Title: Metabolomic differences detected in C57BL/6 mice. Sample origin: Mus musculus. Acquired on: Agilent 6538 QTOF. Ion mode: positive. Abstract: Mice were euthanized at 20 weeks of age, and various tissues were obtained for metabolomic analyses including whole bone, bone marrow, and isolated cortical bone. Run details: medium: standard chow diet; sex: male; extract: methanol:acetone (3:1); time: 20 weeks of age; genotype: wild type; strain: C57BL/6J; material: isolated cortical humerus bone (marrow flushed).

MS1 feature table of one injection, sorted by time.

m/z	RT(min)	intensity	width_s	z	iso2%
627.901	2.66	2.4e3	7	-	-
491.924	2.66	2.4e3	27	-	-
454.164	2.66	2.3e3	10	-	-
741.890	2.66	2.0e3	11	-	-
962.836	2.66	1.7e3	8	-	-
1030.828	2.66	1.5e3	7	-	-
537.930	2.69	3.9e3	12	-	-
644.886	2.69	2.8e3	34	-	-
519.324	2.69	2.8e3	19	-	-
473.813	2.69	2.7e3	18	-	-
559.913	2.69	2.6e3	12	-	-
611.314	2.69	2.3e3	15	-	-
415.186	2.69	2.3e3	11	-	-
905.513	2.69	2.1e3	12	-	-
911.845	2.69	2.0e3	7	-	-
979.827	2.69	1.9e3	7	-	-
614.379	2.69	1.5e3	7	-	-
257.069	2.71	7.6e3	15	-	-
259.909	2.71	4.0e3	20	-	-
372.232	2.71	3.6e3	7	-	-
333.969	2.71	3.2e3	12	-	-
533.993	2.71	2.9e3	14	-	-
669.969	2.71	2.6e3	15	-	-
423.999	2.71	2.6e3	12	-	-
622.908	2.71	2.2e3	10	-	-
601.986	2.71	2.1e3	11	-	-
355.954	2.71	2.0e3	10	-	-
686.962	2.71	1.8e3	7	-	-
167.134	2.71	1.6e3	33	-	-
263.070	2.71	1.5e3	18	-	-
848.909	2.71	1.5e3	5	-	-
401.957	2.71	1.2e3	7	-	-
123.939	2.73	4.2e3	25	-	-
466.010	2.73	2.8e3	18	-	-
335.159	2.73	2.8e3	15	-	-
775.870	2.73	2.1e3	7	-	-
737.954	2.73	1.6e3	16	-	-
445.982	2.73	1.3e3	7	-	-
550.620	2.73	1.2e3	14	-	-
527.328	2.76	3.5e3	22	-	-
605.267	2.76	3.0e3	16	-	-
729.382	2.76	2.4e3	12	-	-
512.318	2.76	2.3e3	7	-	-
371.011	2.76	2.0e3	16	-	-
536.318	2.76	1.8e3	11	-	-
526.833	2.78	6.8e3	18	-	-
400.334	2.78	3.4e3	59	-	-
562.863	2.78	2.8e3	12	-	-
585.361	2.78	2.4e3	20	-	-
556.044	2.78	2.3e3	14	-	-
624.029	2.78	1.8e3	10	-	-
1016.661	2.78	1.3e3	8	-	-
508.978	2.78	1.1e3	10	-	-
307.041	2.80	7.2e3	15	-	-
537.801	2.80	7.1e3	12	-	-
398.020	2.80	5.2e3	16	-	-
548.842	2.80	4.3e3	18	2	-
554.364	2.80	3.7e3	30	-	-
151.121	2.80	3.2e3	33	-	-
133.084	2.80	3.1e3	38	-	-
517.344	2.80	3.0e3	8	-	-
534.821	2.80	2.2e3	7	-	-
377.139	2.80	2.1e3	15	-	-
548.337	2.80	2.1e3	14	-	-
646.008	2.80	1.9e3	12	-	-
444.969	2.80	1.7e3	11	-	-
426.351	2.80	1.5e3	27	-	-
497.044	2.80	1.4e3	11	-	-
472.066	2.80	1.2e3	7	-	-
456.205	2.82	7.3e3	12	-	-
527.815	2.82	7.1e3	14	-	-
1037.587	2.82	4.9e3	14	1	28
539.052	2.82	4.8e3	16	1	-
599.259	2.82	4.1e3	14	-	-
603.105	2.82	3.1e3	14	-	-
573.207	2.82	2.7e3	8	-	-
607.040	2.82	2.6e3	16	-	-
220.958	2.82	2.3e3	12	-	-
629.017	2.82	2.3e3	14	-	-
289.155	2.82	2.1e3	8	-	-
240.230	2.82	2.0e3	12	-	-
511.814	2.82	1.7e3	12	-	-
306.158	2.82	1.4e3	16	-	-
428.990	2.85	6.0e3	15	-	-
361.005	2.85	4.5e3	20	-	-
427.105	2.85	3.8e3	11	-	-
559.148	2.85	3.6e3	8	-	-
949.537	2.85	3.6e3	14	1	-
603.318	2.85	3.1e3	15	2	-
581.128	2.85	3.0e3	12	-	-
533.840	2.85	2.9e3	25	-	-
540.353	2.85	2.8e3	10	-	-
561.033	2.85	2.7e3	16	-	-
174.998	2.85	2.2e3	11	-	-
617.340	2.85	2.0e3	14	-	-
422.982	2.85	1.8e3	10	-	-
106.952	2.85	1.6e3	8	-	-
450.976	2.85	1.5e3	14	-	-
595.332	2.87	5.6e3	11	2	-
282.277	2.87	3.0e3	14	-	-
517.004	2.87	2.9e3	25	-	-
652.983	2.87	2.7e3	35	-	-
584.991	2.87	2.2e3	22	-	-
697.007	2.87	2.0e3	5	-	-
521.188	2.87	1.6e3	11	-	-
428.364	2.87	1.6e3	15	-	-
604.318	2.87	1.3e3	10	-	-
384.967	2.87	1.3e3	15	-	-
517.843	2.89	3.7e3	10	2	-
496.323	2.89	3.3e3	14	-	-
464.990	2.89	2.7e3	31	-	-
607.374	2.89	2.0e3	12	-	-
331.204	2.89	1.9e3	26	-	-
128.140	2.89	1.9e3	20	-	-
588.926	2.89	1.7e3	15	-	-
973.617	2.89	1.5e3	12	-	-
541.340	2.91	2.5e3	20	-	-
304.923	2.91	2.2e3	10	-	-
240.224	2.91	2.2e3	8	-	-
381.033	2.91	2.1e3	25	-	-
628.310	2.91	1.9e3	5	-	-
788.954	2.91	1.7e3	8	-	-
332.953	2.94	3.8e3	25	-	-
254.244	2.94	3.1e3	42	-	-
464.997	2.94	3.0e3	23	-	-
588.343	2.94	1.6e3	11	-	-
338.964	2.96	6.2e3	11	-	-
198.125	2.96	5.2e3	99	-	-
354.938	2.96	3.1e3	12	-	-
720.963	2.96	2.0e3	19	-	-
655.340	2.96	1.7e3	16	-	-
335.108	2.96	1.6e3	11	-	-
360.357	2.96	1.5e3	18	-	-
698.900	2.96	1.5e3	12	-	-
189.134	2.96	1.5e3	7	-	-
532.893	2.96	1.3e3	7	-	-
568.297	2.96	1.2e3	16	-	-
190.932	2.96	1.2e3	7	-	-
385.171	2.98	4.9e3	10	-	-
576.376	2.98	3.9e3	16	2	-
571.352	2.98	2.3e3	20	-	-
310.303	2.98	2.1e3	46	-	-
649.291	2.98	1.9e3	18	-	-
297.056	2.98	1.7e3	10	-	-
606.885	2.98	1.6e3	10	-	-
517.012	2.98	1.6e3	14	-	-
273.160	2.98	1.6e3	31	-	-
214.248	2.98	1.4e3	10	-	-
548.850	3.01	4.5e3	8	-	-
560.794	3.01	3.8e3	26	-	-
507.128	3.01	3.2e3	14	-	-
296.289	3.01	2.9e3	34	-	-
387.133	3.01	2.8e3	18	-	-
165.135	3.01	2.3e3	35	-	-
196.128	3.01	2.0e3	53	-	-
297.050	3.01	2.0e3	11	-	-
593.356	3.01	1.9e3	16	-	-
303.135	3.01	1.6e3	20	-	-
333.328	3.01	1.5e3	12	-	-
305.300	3.01	1.3e3	18	-	-
343.126	3.03	4.9e3	22	-	-
425.131	3.03	4.0e3	7	-	-
584.369	3.03	3.8e3	15	2	-
346.012	3.03	3.3e3	8	-	-
570.346	3.03	2.5e3	25	-	-
368.417	3.03	1.6e3	12	-	-
124.893	3.03	1.6e3	7	-	-
509.778	3.03	1.3e3	14	-	-
562.360	3.05	4.1e3	25	-	-
643.288	3.05	3.6e3	19	-	-
570.853	3.05	3.2e3	18	-	-
1065.641	3.05	2.4e3	14	1	-
555.855	3.05	2.1e3	8	-	-
256.957	3.05	1.9e3	34	-	-
289.155	3.05	1.8e3	10	-	-
252.987	3.05	1.4e3	12	-	-
597.336	3.05	1.3e3	12	-	-
803.813	3.05	1.3e3	7	-	-
560.292	3.07	7.6e3	23	-	-
563.853	3.07	4.6e3	20	-	-
617.340	3.07	4.2e3	15	2	-
106.112	3.07	3.9e3	12	-	-
260.050	3.07	3.2e3	16	-	-
561.288	3.07	2.6e3	20	-	-
240.230	3.07	2.5e3	8	-	-
324.241	3.07	2.5e3	18	-	-
1081.616	3.07	2.4e3	10	1	-
126.969	3.07	2.4e3	19	-	-
352.897	3.07	2.3e3	15	-	-
170.114	3.07	2.3e3	37	-	-
342.070	3.07	2.0e3	25	-	-
521.823	3.07	1.9e3	10	-	-
184.883	3.07	1.8e3	7	-	-
618.351	3.07	1.8e3	14	-	-
240.963	3.07	1.4e3	11	-	-
669.410	3.07	1.4e3	15	-	-
335.102	3.07	1.3e3	10	-	-
320.090	3.10	7.5e3	16	1	-
625.333	3.10	3.0e3	25	-	-
566.979	3.10	2.6e3	29	-	-
